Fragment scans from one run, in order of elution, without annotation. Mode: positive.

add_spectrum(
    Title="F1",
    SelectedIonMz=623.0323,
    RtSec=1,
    peaks=[(540.007, 100), (623.034, 82), (477.990, 33), (558.018, 30), (393.969, 24), (475.994, 21), (455.986, 20), (415.971, 13), (413.971, 12), (541.000, 12), (331.957, 10), (457.987, 10), (351.964, 10), (269.940, 7)]
)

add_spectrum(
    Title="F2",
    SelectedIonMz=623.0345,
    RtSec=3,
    peaks=[(540.005, 100), (623.032, 82), (477.990, 35), (558.019, 34), (393.969, 19), (475.993, 18), (455.987, 16), (413.977, 15), (331.953, 15), (415.974, 15), (541.011, 10), (289.946, 7), (351.962, 7), (457.983, 7)]
)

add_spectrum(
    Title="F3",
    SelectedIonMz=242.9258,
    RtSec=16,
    peaks=[(241.156, 100), (124.090, 45), (110.076, 25), (104.110, 19), (136.091, 16), (170.096, 14), (196.101, 11), (178.097, 9), (156.078, 9), (109.078, 8), (160.089, 5), (125.097, 5), (114.059, 5), (141.069, 4)]
)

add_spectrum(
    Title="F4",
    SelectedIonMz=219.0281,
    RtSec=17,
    peaks=[(104.111, 100), (139.074, 14), (144.104, 12), (124.054, 12), (148.079, 12), (107.049, 8), (108.063, 6), (217.118, 6), (140.079, 6), (119.032, 5), (136.066, 5), (186.086, 5), (189.030, 5), (188.033, 5)]
)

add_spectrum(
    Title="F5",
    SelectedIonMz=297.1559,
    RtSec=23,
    peaks=[(124.091, 100), (170.094, 86), (109.079, 17), (110.078, 14), (204.084, 13), (159.035, 12), (125.096, 12), (156.083, 10), (186.075, 7), (136.076, 7), (114.051, 7), (171.094, 7), (166.067, 7), (202.097, 6)]
)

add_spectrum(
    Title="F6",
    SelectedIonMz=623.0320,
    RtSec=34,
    peaks=[(540.005, 100), (623.033, 86), (477.990, 44), (558.017, 37), (475.991, 29), (393.968, 28), (455.989, 24), (413.976, 19), (415.976, 17), (541.006, 14), (331.948, 14), (351.955, 11), (289.946, 9), (478.987, 8)]
)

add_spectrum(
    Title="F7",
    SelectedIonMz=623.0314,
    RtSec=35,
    peaks=[(540.005, 100), (623.033, 100), (558.016, 44), (477.988, 41), (393.972, 33), (455.988, 25), (475.992, 22), (415.975, 14), (413.974, 14), (331.949, 11), (541.010, 11), (289.943, 10), (351.959, 9), (457.980, 7)]
)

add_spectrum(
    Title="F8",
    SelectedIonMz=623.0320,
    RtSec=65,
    peaks=[(540.007, 100), (623.030, 97), (477.988, 39), (558.020, 37), (475.997, 25), (393.970, 23), (455.988, 19), (413.978, 13), (415.972, 12), (331.955, 12), (541.014, 11), (351.958, 9), (457.983, 7), (289.943, 6)]
)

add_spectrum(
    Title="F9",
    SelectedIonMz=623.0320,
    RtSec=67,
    peaks=[(540.006, 100), (623.032, 95), (477.990, 48), (558.015, 40), (393.972, 30), (475.995, 29), (455.987, 26), (415.970, 20), (413.978, 17), (331.955, 16), (541.009, 13), (351.961, 12), (457.986, 9), (353.957, 9)]
)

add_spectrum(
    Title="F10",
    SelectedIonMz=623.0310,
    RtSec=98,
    peaks=[(623.033, 100), (540.008, 93), (477.990, 47), (558.021, 29), (475.995, 26), (455.988, 22), (393.970, 19), (413.976, 16), (415.969, 15), (541.011, 15), (331.952, 14), (289.948, 10), (351.957, 10), (457.974, 7)]
)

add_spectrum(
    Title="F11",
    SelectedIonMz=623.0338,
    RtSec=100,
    peaks=[(540.007, 100), (623.035, 92), (477.990, 46), (558.017, 32), (393.972, 24), (475.993, 23), (455.989, 20), (415.974, 16), (413.976, 15), (541.013, 12), (331.953, 11), (351.959, 9), (289.941, 8), (287.951, 8)]
)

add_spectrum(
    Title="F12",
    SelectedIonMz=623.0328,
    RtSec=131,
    peaks=[(623.033, 100), (540.006, 97), (477.989, 43), (558.017, 34), (393.968, 25), (475.988, 24), (455.985, 19), (415.973, 16), (413.978, 15), (541.013, 13), (351.963, 10), (331.953, 10), (395.969, 7), (289.941, 7)]
)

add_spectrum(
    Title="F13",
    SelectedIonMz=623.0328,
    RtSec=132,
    peaks=[(623.030, 100), (540.006, 99), (477.987, 44), (558.016, 41), (393.971, 25), (475.993, 24), (415.972, 16), (455.986, 16), (413.974, 15), (331.957, 14), (541.001, 11), (351.961, 10), (289.944, 8), (457.986, 8)]
)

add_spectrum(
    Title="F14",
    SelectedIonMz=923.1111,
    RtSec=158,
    peaks=[(301.072, 100), (302.076, 17), (303.068, 7), (279.076, 7), (274.095, 3), (226.041, 3), (743.586, 3), (784.312, 3), (303.028, 2), (101.114, 2), (484.048, 2), (713.950, 2)]
)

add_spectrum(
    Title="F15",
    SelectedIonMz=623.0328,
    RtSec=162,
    peaks=[(540.008, 100), (623.032, 82), (477.990, 37), (558.017, 36), (393.969, 25), (475.994, 25), (455.987, 24), (415.973, 15), (413.980, 15), (331.953, 14), (351.960, 10), (289.943, 10), (541.006, 10), (457.978, 6)]
)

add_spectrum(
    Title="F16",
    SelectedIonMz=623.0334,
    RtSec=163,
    peaks=[(540.006, 100), (623.033, 87), (558.018, 38), (477.988, 34), (475.995, 27), (455.986, 22), (393.969, 21), (415.971, 17), (413.980, 15), (541.008, 14), (351.959, 12), (331.948, 11), (457.980, 8), (290.928, 7)]
)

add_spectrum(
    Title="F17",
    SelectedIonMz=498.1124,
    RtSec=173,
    peaks=[(197.083, 100), (277.033, 19), (198.080, 12), (208.068, 10), (126.025, 9), (129.105, 8), (169.092, 8), (148.002, 5), (213.168, 5), (293.147, 4), (371.248, 4), (197.136, 4), (154.059, 4), (234.084, 4)]
)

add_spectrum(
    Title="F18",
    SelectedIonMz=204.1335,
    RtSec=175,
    peaks=[(110.076, 100), (166.066, 14), (181.114, 13), (202.109, 10), (112.119, 9), (155.094, 9), (136.095, 9), (175.114, 9), (182.112, 7), (122.071, 7), (132.081, 6), (110.041, 6), (158.089, 6), (127.009, 6)]
)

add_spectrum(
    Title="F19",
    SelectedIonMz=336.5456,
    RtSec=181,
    peaks=[(129.105, 100), (136.079, 37), (257.198, 28), (110.076, 24), (133.063, 20), (234.107, 19), (222.157, 18), (201.131, 14), (242.186, 13), (247.110, 13), (320.159, 12), (292.184, 11), (257.173, 11), (95.067, 11)]
)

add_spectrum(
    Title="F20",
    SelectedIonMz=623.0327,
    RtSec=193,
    peaks=[(540.005, 100), (623.031, 98), (558.016, 44), (477.988, 43), (455.990, 28), (475.996, 26), (393.969, 25), (331.952, 17), (415.970, 16), (541.011, 16), (413.977, 14), (351.957, 10), (457.984, 9), (289.949, 7)]
)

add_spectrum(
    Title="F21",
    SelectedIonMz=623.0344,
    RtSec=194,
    peaks=[(540.007, 100), (623.032, 92), (477.990, 42), (558.017, 36), (393.969, 26), (475.994, 23), (415.972, 21), (455.988, 20), (413.977, 13), (541.011, 13), (331.954, 12), (351.961, 12), (289.947, 8), (478.984, 8)]
)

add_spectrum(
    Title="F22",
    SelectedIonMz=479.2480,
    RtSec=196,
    peaks=[(354.227, 100), (126.025, 94), (479.244, 89), (193.125, 87), (123.121, 69), (229.161, 58), (147.119, 51), (165.127, 39), (119.089, 39), (353.250, 38), (175.112, 38), (318.138, 32), (105.076, 30), (267.157, 24)]
)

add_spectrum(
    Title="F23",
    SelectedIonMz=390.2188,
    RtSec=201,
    peaks=[(120.084, 100), (167.111, 25), (199.184, 25), (388.242, 23), (129.102, 21), (388.217, 19), (157.102, 19), (121.105, 17), (203.073, 16), (149.026, 15), (136.083, 15), (171.115, 14), (130.110, 14), (355.265, 13)]
)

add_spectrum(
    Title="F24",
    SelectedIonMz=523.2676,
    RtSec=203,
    peaks=[(398.249, 100), (523.267, 88), (126.025, 63), (195.140, 31), (149.134, 28), (399.257, 24), (159.122, 22), (302.141, 18), (320.152, 17), (144.104, 15), (397.264, 15), (219.138, 14), (177.129, 13), (321.167, 10)]
)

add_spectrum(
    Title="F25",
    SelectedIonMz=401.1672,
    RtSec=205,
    peaks=[(202.124, 100), (137.025, 49), (265.155, 22), (120.083, 12), (219.157, 12), (268.153, 10), (242.114, 9), (185.091, 7), (110.075, 7), (243.126, 7), (138.028, 7), (121.086, 7), (129.085, 6), (253.158, 6)]
)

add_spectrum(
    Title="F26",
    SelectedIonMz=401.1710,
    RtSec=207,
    peaks=[(202.125, 100), (137.026, 31), (265.155, 29), (203.126, 19), (219.145, 12), (202.074, 9), (144.047, 9), (209.104, 8), (198.134, 7), (130.092, 7), (147.121, 7), (129.109, 7), (266.144, 6), (151.984, 6)]
)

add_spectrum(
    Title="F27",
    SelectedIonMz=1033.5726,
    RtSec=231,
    peaks=[(448.250, 100), (478.261, 76), (484.270, 64), (466.262, 58), (502.282, 38), (449.253, 31), (496.273, 25), (479.264, 24), (323.236, 20), (485.276, 19), (514.283, 18), (467.263, 17), (503.285, 11), (532.292, 10)]
)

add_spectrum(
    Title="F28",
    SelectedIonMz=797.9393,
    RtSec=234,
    peaks=[(478.261, 100), (496.272, 30), (479.264, 29), (514.283, 22), (532.292, 13), (480.262, 9), (497.275, 9), (515.286, 7), (460.251, 6), (307.241, 4), (498.276, 3), (533.297, 3), (335.236, 2), (126.026, 2)]
)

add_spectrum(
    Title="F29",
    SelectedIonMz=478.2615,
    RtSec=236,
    peaks=[(126.027, 100), (197.135, 73), (307.244, 72), (478.256, 66), (213.162, 65), (199.151, 54), (253.194, 54), (335.236, 39), (119.091, 33), (224.062, 33), (145.102, 33), (227.180, 32), (159.121, 31), (157.102, 28)]
)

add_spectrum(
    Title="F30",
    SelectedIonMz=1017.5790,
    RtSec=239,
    peaks=[(478.259, 100), (450.265, 81), (468.274, 34), (479.267, 31), (496.266, 25), (451.272, 24), (486.288, 17), (514.282, 16), (469.281, 10), (480.266, 9), (325.252, 8), (452.266, 7), (532.304, 6), (497.274, 6)]
)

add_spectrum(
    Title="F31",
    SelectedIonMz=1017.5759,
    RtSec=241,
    peaks=[(478.262, 100), (450.267, 74), (479.267, 41), (468.274, 27), (496.271, 21), (486.293, 17), (480.268, 13), (451.265, 13), (448.251, 12), (484.276, 11), (325.244, 10), (514.287, 9), (469.285, 9), (532.288, 9)]
)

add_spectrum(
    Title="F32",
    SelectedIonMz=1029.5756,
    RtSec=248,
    peaks=[(462.266, 100), (480.276, 50), (498.287, 34), (463.269, 27), (481.280, 14), (516.298, 13), (337.251, 11), (499.291, 9), (464.267, 6), (478.261, 5), (517.301, 4), (482.278, 3), (338.255, 3), (514.282, 3)]
)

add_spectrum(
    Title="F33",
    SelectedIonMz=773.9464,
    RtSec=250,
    peaks=[(462.266, 100), (480.277, 54), (463.270, 29), (498.287, 28), (337.251, 18), (481.281, 17), (516.297, 9), (464.268, 9), (499.291, 9), (482.278, 6), (338.255, 4), (319.241, 3), (517.299, 3), (500.288, 3)]
)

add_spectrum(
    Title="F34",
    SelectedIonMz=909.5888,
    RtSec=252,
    peaks=[(340.263, 100), (462.266, 97), (394.294, 74), (358.273, 73), (376.284, 60), (323.236, 49), (480.276, 45), (463.269, 34), (341.265, 30), (498.288, 20), (395.297, 20), (337.253, 17), (359.277, 16), (377.285, 15)]
)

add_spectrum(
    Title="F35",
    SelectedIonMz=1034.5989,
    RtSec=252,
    peaks=[(462.266, 100), (480.276, 67), (498.287, 35), (463.270, 34), (481.280, 23), (337.252, 15), (516.297, 15), (499.290, 12), (464.269, 11), (482.279, 7), (1031.594, 6), (338.256, 5), (517.301, 5), (500.290, 4)]
)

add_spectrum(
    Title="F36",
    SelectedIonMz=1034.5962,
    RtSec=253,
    peaks=[(462.266, 100), (480.276, 81), (498.287, 36), (463.270, 32), (481.280, 27), (337.252, 15), (516.298, 14), (499.290, 11), (464.267, 10), (482.279, 8), (517.300, 5), (1031.597, 5), (338.255, 4), (500.290, 4)]
)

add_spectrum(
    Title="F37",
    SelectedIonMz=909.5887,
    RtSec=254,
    peaks=[(462.268, 100), (340.264, 86), (358.273, 73), (480.277, 67), (376.282, 59), (394.296, 54), (323.236, 39), (341.258, 24), (463.269, 24), (359.276, 22), (481.285, 20), (337.255, 19), (498.292, 17), (377.291, 13)]
)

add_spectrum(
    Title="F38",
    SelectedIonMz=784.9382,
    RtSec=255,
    peaks=[(538.278, 100), (480.277, 95), (462.267, 69), (539.284, 28), (520.269, 28), (463.266, 27), (481.278, 27), (498.288, 24), (337.251, 20), (478.259, 11), (540.281, 10), (502.250, 10), (482.279, 9), (521.280, 8)]
)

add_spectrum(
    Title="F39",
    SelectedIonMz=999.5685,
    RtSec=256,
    peaks=[(466.261, 100), (484.270, 90), (480.277, 74), (462.265, 70), (467.264, 32), (485.275, 25), (341.245, 24), (481.281, 21), (498.286, 20), (448.251, 19), (463.266, 19), (126.026, 12), (337.252, 11), (323.235, 11)]
)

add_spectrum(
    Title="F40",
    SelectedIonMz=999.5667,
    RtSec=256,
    peaks=[(466.260, 100), (484.272, 85), (480.276, 61), (462.267, 46), (467.264, 30), (341.245, 27), (485.276, 22), (481.281, 19), (448.250, 16), (498.286, 14), (463.268, 14), (126.025, 11), (323.237, 11), (337.252, 9)]
)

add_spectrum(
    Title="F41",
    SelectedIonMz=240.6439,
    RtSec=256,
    peaks=[(126.025, 100), (161.136, 38), (121.105, 27), (119.089, 24), (147.119, 23), (159.116, 20), (173.136, 20), (105.073, 19), (145.103, 15), (201.164, 14), (108.015, 14), (199.146, 11), (185.132, 11), (117.076, 11)]
)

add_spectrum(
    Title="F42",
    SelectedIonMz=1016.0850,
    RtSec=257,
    peaks=[(480.275, 100), (498.288, 50), (484.271, 41), (516.297, 41), (486.288, 36), (481.279, 32), (462.267, 32), (499.291, 18), (466.262, 13), (485.271, 12), (487.292, 12), (450.263, 11), (482.279, 11), (468.273, 10)]
)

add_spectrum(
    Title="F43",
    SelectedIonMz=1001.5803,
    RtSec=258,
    peaks=[(450.266, 100), (486.287, 46), (468.276, 44), (480.277, 32), (451.270, 29), (462.266, 20), (487.291, 14), (469.280, 12), (481.280, 10), (325.253, 9), (498.285, 9), (452.268, 9), (516.299, 8), (463.272, 7)]
)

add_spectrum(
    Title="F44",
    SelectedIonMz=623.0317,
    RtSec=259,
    peaks=[(540.006, 100), (623.032, 98), (477.989, 41), (558.017, 36), (393.970, 23), (475.993, 23), (455.986, 19), (413.975, 14), (415.971, 13), (541.012, 12), (331.956, 11), (351.960, 11), (289.945, 9), (457.985, 8)]
)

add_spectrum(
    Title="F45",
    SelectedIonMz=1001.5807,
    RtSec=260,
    peaks=[(450.266, 100), (480.276, 73), (468.276, 44), (486.287, 42), (451.269, 31), (481.281, 23), (516.296, 17), (498.288, 12), (469.279, 12), (487.290, 12), (462.267, 10), (452.268, 8), (325.253, 8), (482.279, 6)]
)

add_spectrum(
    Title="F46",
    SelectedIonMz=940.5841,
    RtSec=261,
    peaks=[(480.276, 100), (481.279, 32), (462.266, 15), (498.287, 12), (516.296, 11), (482.278, 11), (463.269, 4), (517.298, 4), (499.287, 3), (337.250, 3), (450.266, 2), (126.024, 2), (483.272, 2)]
)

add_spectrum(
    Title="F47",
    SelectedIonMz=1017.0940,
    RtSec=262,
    peaks=[(516.297, 100), (480.274, 87), (486.288, 58), (498.286, 37), (517.301, 35), (481.280, 26), (450.267, 21), (468.277, 21), (487.291, 15), (518.302, 12), (499.289, 11), (482.281, 9), (1001.584, 8), (469.279, 7)]
)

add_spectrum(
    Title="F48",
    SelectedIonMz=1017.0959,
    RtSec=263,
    peaks=[(516.297, 100), (480.278, 99), (486.288, 61), (498.286, 45), (517.301, 29), (481.278, 29), (450.268, 21), (468.279, 19), (487.292, 16), (499.288, 13), (518.298, 12), (482.276, 12), (1001.585, 7), (451.266, 7)]
)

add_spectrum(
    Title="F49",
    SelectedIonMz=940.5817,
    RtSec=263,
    peaks=[(480.277, 100), (481.279, 26), (516.296, 11), (498.285, 10), (462.263, 9), (482.284, 9), (463.268, 5), (337.252, 5), (450.267, 5), (517.304, 4), (499.293, 3), (483.279, 3), (462.175, 2), (255.211, 2)]
)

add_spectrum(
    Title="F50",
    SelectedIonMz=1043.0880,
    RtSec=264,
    peaks=[(516.299, 100), (480.276, 86), (538.281, 79), (517.299, 32), (498.285, 31), (481.281, 23), (539.286, 17), (518.302, 13), (499.292, 9), (478.266, 8), (482.272, 8), (540.286, 7), (1031.588, 6), (462.261, 5)]
)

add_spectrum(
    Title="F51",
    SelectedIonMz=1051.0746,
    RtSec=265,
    peaks=[(538.281, 100), (480.274, 77), (516.299, 64), (481.281, 27), (498.292, 25), (539.285, 25), (517.296, 24), (478.264, 12), (482.273, 8), (499.285, 8), (538.179, 8), (518.291, 7), (514.281, 7), (479.257, 6)]
)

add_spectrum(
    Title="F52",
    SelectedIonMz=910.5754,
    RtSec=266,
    peaks=[(480.277, 100), (481.281, 26), (462.266, 12), (516.294, 12), (498.289, 11), (482.275, 8), (450.269, 6), (337.253, 5), (463.264, 4), (499.292, 4), (255.210, 3), (517.297, 2)]
)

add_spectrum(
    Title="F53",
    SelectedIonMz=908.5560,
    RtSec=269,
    peaks=[(480.276, 100), (481.280, 30), (462.267, 26), (450.266, 16), (482.280, 13), (498.288, 12), (516.294, 10), (463.273, 9), (337.250, 8), (468.269, 7), (499.291, 7), (451.270, 5), (325.249, 5), (517.295, 5)]
)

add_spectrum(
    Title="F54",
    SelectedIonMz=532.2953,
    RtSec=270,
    peaks=[(480.273, 100), (126.026, 60), (478.257, 56), (253.192, 41), (481.285, 35), (462.261, 34), (337.250, 32), (213.168, 32), (335.235, 31), (197.131, 29), (518.226, 25), (479.266, 24), (215.178, 23), (478.213, 23)]
)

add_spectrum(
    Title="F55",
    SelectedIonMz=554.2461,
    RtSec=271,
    peaks=[(554.247, 100), (536.240, 14), (518.232, 6), (199.993, 6), (508.252, 5), (475.327, 4), (148.008, 4), (537.239, 4), (526.247, 4), (218.002, 4), (381.314, 3), (187.151, 3), (184.081, 3), (253.191, 3)]
)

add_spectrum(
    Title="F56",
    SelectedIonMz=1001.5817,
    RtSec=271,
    peaks=[(480.277, 100), (450.266, 75), (468.277, 31), (486.287, 27), (516.303, 24), (481.284, 23), (451.270, 19), (498.289, 16), (462.265, 14), (343.263, 14), (325.248, 11), (404.317, 10), (482.281, 10), (360.292, 8)]
)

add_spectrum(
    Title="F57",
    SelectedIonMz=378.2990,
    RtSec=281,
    peaks=[(283.243, 100), (175.151, 89), (161.134, 70), (201.164, 69), (341.248, 67), (325.249, 59), (133.105, 57), (173.134, 50), (121.103, 49), (119.090, 45), (281.227, 40), (145.104, 39), (323.237, 38), (185.135, 37)]
)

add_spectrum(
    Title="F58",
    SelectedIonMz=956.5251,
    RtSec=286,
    peaks=[(464.281, 100), (465.285, 29), (482.289, 14), (500.303, 11), (466.281, 9), (483.298, 4), (501.299, 3), (339.270, 3)]
)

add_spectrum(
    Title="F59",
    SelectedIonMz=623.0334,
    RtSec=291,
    peaks=[(540.006, 100), (623.030, 88), (477.989, 36), (558.018, 33), (475.993, 27), (393.971, 25), (455.985, 19), (413.980, 17), (541.009, 14), (331.956, 13), (415.971, 12), (289.945, 7), (478.991, 7), (400.279, 6)]
)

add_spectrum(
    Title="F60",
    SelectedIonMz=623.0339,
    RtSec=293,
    peaks=[(540.007, 100), (623.033, 90), (477.989, 42), (558.016, 34), (475.996, 27), (393.970, 24), (455.989, 20), (400.284, 20), (413.978, 19), (415.975, 13), (331.956, 10), (351.963, 9), (541.003, 9), (457.985, 7)]
)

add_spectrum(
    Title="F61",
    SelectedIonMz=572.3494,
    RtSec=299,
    peaks=[(518.330, 100), (393.313, 51), (519.335, 36), (253.195, 30), (255.212, 27), (264.125, 27), (213.167, 22), (241.197, 20), (159.119, 17), (227.182, 17), (126.025, 16), (394.310, 13), (145.105, 13), (365.323, 12)]
)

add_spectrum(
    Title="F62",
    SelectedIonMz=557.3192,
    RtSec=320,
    peaks=[(503.285, 100), (504.280, 32), (213.167, 17), (145.104, 17), (199.152, 17), (502.237, 14), (241.203, 14), (502.263, 13), (505.255, 12), (439.319, 12), (251.186, 12), (377.273, 11), (253.200, 10), (555.256, 10)]
)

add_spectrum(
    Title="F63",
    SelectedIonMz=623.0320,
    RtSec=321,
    peaks=[(540.008, 100), (623.031, 86), (477.992, 43), (558.019, 40), (393.971, 27), (475.993, 26), (455.983, 22), (413.975, 18), (541.009, 14), (331.956, 13), (415.974, 13), (351.955, 10), (289.945, 9), (353.959, 6)]
)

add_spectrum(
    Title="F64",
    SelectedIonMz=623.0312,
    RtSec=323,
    peaks=[(540.008, 100), (623.033, 88), (477.990, 40), (558.018, 32), (393.969, 28), (475.994, 24), (455.986, 21), (331.953, 19), (413.979, 18), (415.971, 16), (351.960, 12), (541.011, 11), (478.982, 8), (289.944, 8)]
)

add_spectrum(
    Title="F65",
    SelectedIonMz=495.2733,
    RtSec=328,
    peaks=[(184.076, 100), (379.297, 15), (159.124, 11), (211.151, 11), (439.321, 10), (149.135, 10), (321.264, 10), (397.316, 9), (197.134, 9), (126.025, 8), (201.175, 8), (243.186, 8), (163.150, 7), (175.147, 7)]
)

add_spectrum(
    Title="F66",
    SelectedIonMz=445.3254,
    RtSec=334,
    peaks=[(445.327, 100), (131.084, 7), (171.118, 6), (173.143, 6), (202.169, 6), (146.024, 6), (329.212, 6), (427.328, 6), (166.814, 6), (105.081, 6), (303.263, 6), (355.204, 6), (121.104, 5), (277.146, 5)]
)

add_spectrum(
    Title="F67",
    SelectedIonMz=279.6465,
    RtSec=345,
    peaks=[(184.073, 100), (216.977, 23), (240.101, 21), (104.110, 20), (228.983, 20), (125.003, 18), (167.029, 16), (190.965, 15), (224.109, 14), (246.986, 14), (131.001, 13), (255.000, 12), (185.076, 12), (181.025, 12)]
)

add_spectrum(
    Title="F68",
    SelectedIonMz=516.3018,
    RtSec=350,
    peaks=[(184.071, 100), (313.272, 23), (213.166, 20), (480.280, 19), (337.254, 17), (459.248, 16), (125.003, 16), (146.981, 16), (462.263, 16), (257.251, 14), (104.116, 13), (199.142, 13), (215.183, 13), (463.264, 13)]
)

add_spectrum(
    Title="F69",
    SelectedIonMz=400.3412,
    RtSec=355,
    peaks=[(400.339, 100), (337.199, 38), (341.265, 23), (144.102, 20), (184.077, 16), (239.237, 13), (133.974, 11), (147.119, 11), (125.006, 10), (338.208, 9), (163.014, 8), (119.088, 8), (155.089, 8), (162.112, 8)]
)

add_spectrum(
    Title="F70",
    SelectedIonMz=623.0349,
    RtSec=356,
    peaks=[(540.005, 100), (623.032, 74), (477.988, 37), (475.994, 31), (558.015, 28), (455.989, 25), (393.969, 22), (415.973, 18), (331.955, 14), (541.012, 14), (413.973, 13), (351.960, 9), (352.944, 8), (269.943, 7)]
)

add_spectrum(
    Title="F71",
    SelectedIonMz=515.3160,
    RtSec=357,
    peaks=[(459.243, 100), (104.111, 35), (313.275, 23), (146.986, 17), (480.274, 15), (462.268, 13), (319.246, 9), (126.026, 8), (337.251, 8), (460.251, 8), (463.272, 6), (268.224, 6), (481.288, 6), (308.300, 5)]
)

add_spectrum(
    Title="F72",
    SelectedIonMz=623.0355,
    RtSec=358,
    peaks=[(540.008, 100), (623.030, 87), (477.989, 35), (558.018, 33), (475.993, 29), (393.968, 25), (455.988, 21), (413.978, 15), (331.949, 14), (415.967, 12), (351.958, 11), (541.014, 11), (539.931, 9), (289.942, 8)]
)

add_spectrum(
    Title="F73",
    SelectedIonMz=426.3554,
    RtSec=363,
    peaks=[(426.352, 100), (144.105, 21), (283.195, 19), (265.253, 16), (411.332, 13), (213.161, 12), (137.132, 12), (409.285, 12), (247.245, 11), (133.106, 10), (317.252, 9), (253.198, 8), (150.136, 8), (227.130, 8)]
)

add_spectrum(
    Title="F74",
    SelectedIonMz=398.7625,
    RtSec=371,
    peaks=[(337.203, 100), (338.214, 17), (355.210, 15), (319.194, 14), (331.218, 11), (184.076, 11), (339.215, 10), (240.077, 8), (338.175, 8), (360.223, 7), (163.024, 7), (309.949, 7), (179.171, 7), (125.001, 7)]
)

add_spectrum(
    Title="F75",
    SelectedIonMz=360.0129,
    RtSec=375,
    peaks=[(126.071, 100), (139.078, 85), (152.083, 44), (292.300, 43), (334.313, 31), (358.372, 30), (138.068, 26), (320.300, 18), (139.030, 15), (149.136, 14), (124.052, 13), (112.058, 12), (264.208, 12), (344.314, 11)]
)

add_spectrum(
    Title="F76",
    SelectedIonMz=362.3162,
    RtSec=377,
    peaks=[(362.316, 100), (139.076, 16), (126.068, 12), (292.299, 11), (138.067, 8), (152.081, 6), (140.083, 5), (293.304, 3), (278.281, 2), (114.068, 2), (292.225, 2), (127.076, 2), (211.150, 2), (347.270, 2)]
)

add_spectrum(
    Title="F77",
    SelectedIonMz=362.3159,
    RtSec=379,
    peaks=[(362.310, 100), (140.082, 17), (139.074, 17), (126.072, 16), (318.203, 10), (252.199, 7), (279.302, 6), (281.202, 6), (139.037, 6), (208.142, 6), (154.095, 5), (181.096, 5), (238.897, 5), (158.963, 5)]
)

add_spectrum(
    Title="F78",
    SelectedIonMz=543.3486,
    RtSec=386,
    peaks=[(487.275, 100), (104.114, 29), (341.305, 19), (184.072, 10), (488.281, 10), (146.985, 9), (443.258, 6), (506.351, 5), (485.264, 5), (337.209, 5), (341.245, 4), (487.135, 4), (278.934, 4), (146.965, 3)]
)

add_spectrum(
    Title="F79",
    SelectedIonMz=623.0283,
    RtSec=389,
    peaks=[(540.006, 100), (623.030, 96), (477.987, 42), (558.017, 34), (475.995, 29), (413.974, 19), (393.968, 19), (455.984, 18), (331.954, 16), (415.972, 15), (351.959, 9), (457.979, 9), (541.001, 8), (478.988, 8)]
)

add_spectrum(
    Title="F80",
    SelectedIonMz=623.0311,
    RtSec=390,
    peaks=[(540.003, 100), (623.031, 94), (477.988, 46), (558.019, 30), (393.970, 23), (475.991, 22), (455.988, 18), (331.956, 17), (541.016, 15), (415.976, 15), (413.975, 14), (351.960, 12), (395.969, 10), (457.987, 8)]
)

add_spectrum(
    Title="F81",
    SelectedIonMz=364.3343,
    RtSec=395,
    peaks=[(364.331, 100), (139.077, 11), (294.303, 8), (126.069, 8), (336.342, 4), (140.083, 3), (138.072, 2), (139.100, 2), (139.020, 1), (247.045, 1), (139.047, 1)]
)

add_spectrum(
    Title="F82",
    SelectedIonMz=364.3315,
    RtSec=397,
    peaks=[(364.330, 100), (139.078, 12), (126.069, 11), (294.309, 5), (336.332, 3), (337.333, 2), (152.088, 2), (140.088, 2), (294.267, 1), (107.053, 1), (124.052, 1), (336.280, 1), (112.123, 1), (139.049, 1)]
)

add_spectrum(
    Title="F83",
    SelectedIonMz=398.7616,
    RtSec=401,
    peaks=[(337.204, 100), (355.217, 24), (319.195, 20), (338.207, 17), (360.223, 12), (163.017, 10), (331.218, 9), (184.068, 8), (356.222, 6), (339.215, 6), (313.195, 6), (338.154, 5), (216.965, 5), (337.123, 5)]
)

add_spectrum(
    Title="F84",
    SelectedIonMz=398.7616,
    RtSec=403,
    peaks=[(337.205, 100), (338.205, 27), (184.075, 19), (163.021, 18), (355.216, 17), (319.196, 16), (360.225, 12), (331.197, 10), (181.026, 8), (339.206, 7), (185.072, 6), (331.226, 5), (149.016, 5), (320.195, 5)]
)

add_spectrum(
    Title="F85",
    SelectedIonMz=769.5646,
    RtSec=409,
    peaks=[(184.075, 100), (627.547, 24), (164.011, 16), (628.535, 13), (184.030, 10), (721.486, 9), (341.302, 8), (627.472, 8), (478.324, 7), (330.285, 7), (758.548, 7), (721.408, 6), (759.561, 5), (272.070, 5)]
)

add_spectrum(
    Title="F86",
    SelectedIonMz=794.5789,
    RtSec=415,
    peaks=[(184.075, 100), (146.984, 21), (606.545, 11), (653.549, 9), (721.486, 9), (133.108, 8), (654.544, 7), (184.030, 7), (186.078, 7), (123.117, 6), (198.982, 6), (427.741, 6), (185.059, 5), (621.495, 5)]
)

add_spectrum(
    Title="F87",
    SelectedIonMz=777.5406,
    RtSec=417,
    peaks=[(184.077, 100), (597.487, 96), (721.480, 95), (146.985, 79), (598.497, 39), (722.487, 29), (575.506, 21), (502.328, 10), (721.323, 9), (478.332, 9), (597.388, 8), (441.241, 7), (598.400, 7), (576.508, 7)]
)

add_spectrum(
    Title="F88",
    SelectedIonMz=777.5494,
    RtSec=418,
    peaks=[(146.985, 100), (184.076, 99), (721.477, 86), (597.483, 83), (575.505, 38), (722.458, 24), (598.487, 23), (722.494, 19), (478.329, 14), (576.524, 13), (502.327, 12), (164.995, 10), (597.398, 10), (721.324, 8)]
)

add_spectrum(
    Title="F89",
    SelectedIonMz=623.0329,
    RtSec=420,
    peaks=[(540.006, 100), (623.031, 98), (477.988, 46), (558.014, 39), (393.967, 28), (475.991, 28), (455.993, 28), (331.954, 20), (540.997, 19), (415.968, 19), (289.943, 15), (413.964, 15), (351.958, 15), (391.969, 10)]
)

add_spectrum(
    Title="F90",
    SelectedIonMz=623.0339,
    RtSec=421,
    peaks=[(540.006, 100), (623.037, 84), (477.992, 47), (558.017, 37), (393.971, 24), (455.985, 23), (475.993, 21), (541.009, 17), (331.955, 17), (415.971, 15), (413.977, 13), (269.934, 10), (351.951, 9), (289.947, 9)]
)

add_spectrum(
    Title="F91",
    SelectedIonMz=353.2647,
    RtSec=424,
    peaks=[(184.074, 100), (264.268, 83), (265.273, 19), (125.002, 8), (109.109, 8), (185.074, 7), (266.284, 6), (257.275, 5), (113.055, 5), (108.070, 5), (127.040, 5), (96.087, 4)]
)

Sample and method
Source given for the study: animalia
Instrument: maXis
Preparation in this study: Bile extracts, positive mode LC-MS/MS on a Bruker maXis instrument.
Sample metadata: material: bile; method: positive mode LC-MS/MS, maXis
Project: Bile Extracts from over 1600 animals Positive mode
